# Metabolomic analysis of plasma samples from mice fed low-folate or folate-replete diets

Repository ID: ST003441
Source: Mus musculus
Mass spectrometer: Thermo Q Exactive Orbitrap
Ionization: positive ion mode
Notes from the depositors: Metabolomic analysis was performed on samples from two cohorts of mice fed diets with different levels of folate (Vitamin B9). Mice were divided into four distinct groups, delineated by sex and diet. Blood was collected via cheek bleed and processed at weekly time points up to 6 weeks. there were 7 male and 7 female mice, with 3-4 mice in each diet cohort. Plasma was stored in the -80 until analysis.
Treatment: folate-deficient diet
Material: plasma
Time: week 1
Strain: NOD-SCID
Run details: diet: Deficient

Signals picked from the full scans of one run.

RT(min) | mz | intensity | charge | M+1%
8.92 | 759.210 | 1.1e6 | - | -
8.94 | 258.110 | 2.6e8 | 1 | 9
8.94 | 280.092 | 1.4e7 | 1 | 9
8.94 | 118.079 | 1.0e7 | - | -
8.94 | 132.071 | 4.8e6 | - | -
8.94 | 132.083 | 2.4e6 | - | -
8.94 | 744.537 | 2.4e6 | - | -
8.94 | 296.066 | 1.9e6 | - | -
8.94 | 104.107 | 1.8e6 | - | -
8.94 | 781.811 | 1.7e6 | - | -
8.94 | 873.277 | 1.2e6 | 1 | 63
8.94 | 125.000 | 1.1e6 | - | -
8.94 | 714.375 | 1.1e6 | - | -
8.96 | 133.074 | 1.1e7 | 1 | 4
8.96 | 114.066 | 3.9e6 | - | -
8.96 | 343.164 | 2.5e6 | - | -
8.96 | 744.727 | 2.4e6 | - | -
8.96 | 747.245 | 1.7e6 | 1 | 34
8.96 | 715.758 | 1.2e6 | - | -
8.96 | 789.467 | 1.1e6 | - | -
8.96 | 716.331 | 1.1e6 | - | -
8.96 | 743.871 | 1.0e6 | - | -
8.98 | 132.077 | 9.8e8 | 1 | 0
8.98 | 133.080 | 4.5e7 | 1 | 1
8.98 | 263.146 | 2.9e6 | - | -
8.98 | 750.041 | 1.8e6 | - | -
8.98 | 749.893 | 1.6e6 | - | -
8.98 | 389.179 | 1.6e6 | - | -
8.98 | 710.874 | 1.4e6 | - | -
8.98 | 868.735 | 1.3e6 | - | -
8.98 | 681.902 | 1.2e6 | - | -
8.98 | 653.520 | 1.1e6 | - | -
9.00 | 781.960 | 2.3e6 | - | -
9.00 | 781.862 | 1.9e6 | - | -
9.02 | 749.992 | 1.5e6 | - | -
9.02 | 751.544 | 1.2e6 | - | -
9.02 | 710.739 | 1.2e6 | - | -
9.02 | 787.864 | 1.1e6 | - | -
9.04 | 90.055 | 3.1e7 | 1 | 3
9.04 | 441.162 | 3.6e6 | 1 | 26
9.04 | 714.421 | 1.3e6 | - | -
9.04 | 787.712 | 1.2e6 | - | -
9.04 | 868.568 | 1.2e6 | - | -
9.04 | 710.693 | 1.1e6 | - | -
9.04 | 744.488 | 1.1e6 | - | -
9.06 | 94.062 | 2.3e6 | - | -
9.06 | 129.066 | 1.9e6 | - | -
9.06 | 751.346 | 1.1e6 | - | -
9.06 | 133.069 | 1.0e6 | - | -
9.07 | 715.709 | 1.8e6 | - | -
9.07 | 822.855 | 1.6e6 | - | -
9.07 | 744.584 | 1.6e6 | - | -
9.07 | 458.167 | 1.2e6 | - | -
9.07 | 190.119 | 1.2e6 | - | -
9.09 | 744.678 | 1.9e6 | - | -
9.09 | 781.711 | 1.7e6 | - | -
9.09 | 252.078 | 1.1e6 | - | -
9.11 | 132.066 | 1.6e7 | - | -
9.11 | 230.096 | 5.3e6 | 1 | 9
9.11 | 744.773 | 1.7e6 | - | -
9.13 | 306.030 | 1.4e6 | - | -
9.15 | 391.101 | 1.1e7 | 1 | 14
9.15 | 234.077 | 8.8e6 | 1 | 7
9.15 | 616.175 | 5.0e6 | 1 | 39
9.15 | 390.105 | 2.8e6 | - | -
9.15 | 244.079 | 2.2e6 | - | -
9.15 | 744.631 | 1.5e6 | - | -
9.17 | 203.053 | 2.9e7 | 1 | 6
9.17 | 307.026 | 4.9e6 | - | -
9.17 | 386.146 | 3.7e6 | 1 | 12
9.17 | 304.150 | 2.7e6 | - | -
9.17 | 281.030 | 1.5e6 | - | -
9.17 | 407.075 | 1.4e6 | - | -
9.21 | 309.129 | 1.9e6 | - | -
9.21 | 750.247 | 1.1e6 | - | -
9.23 | 250.051 | 1.3e6 | - | -
9.23 | 710.874 | 1.2e6 | - | -
9.25 | 189.123 | 1.5e6 | - | -
9.25 | 781.861 | 1.3e6 | - | -
9.27 | 146.092 | 3.3e6 | - | -
9.27 | 151.048 | 3.0e6 | - | -
9.27 | 152.032 | 1.7e6 | - | -
9.27 | 781.661 | 1.2e6 | - | -
9.27 | 185.032 | 1.0e6 | - | -
9.29 | 169.058 | 1.4e7 | 1 | 6
9.29 | 229.118 | 4.7e6 | 1 | 11
9.29 | 781.763 | 2.0e6 | - | -
9.31 | 130.045 | 1.8e6 | - | -
9.31 | 710.831 | 1.1e6 | - | -
9.33 | 147.081 | 1.2e6 | - | -
9.34 | 130.050 | 2.4e8 | 1 | 0
9.34 | 131.053 | 1.4e7 | 1 | 12
9.36 | 147.076 | 2.2e8 | 1 | 0
9.36 | 84.044 | 1.9e7 | 1 | 4
9.36 | 148.080 | 1.2e7 | 1 | 11
9.36 | 101.071 | 6.2e6 | 1 | 5
9.36 | 171.076 | 4.2e6 | 1 | 9
9.36 | 762.243 | 2.4e6 | 1 | 44
9.38 | 130.045 | 1.6e6 | - | -
9.38 | 190.119 | 1.5e6 | - | -
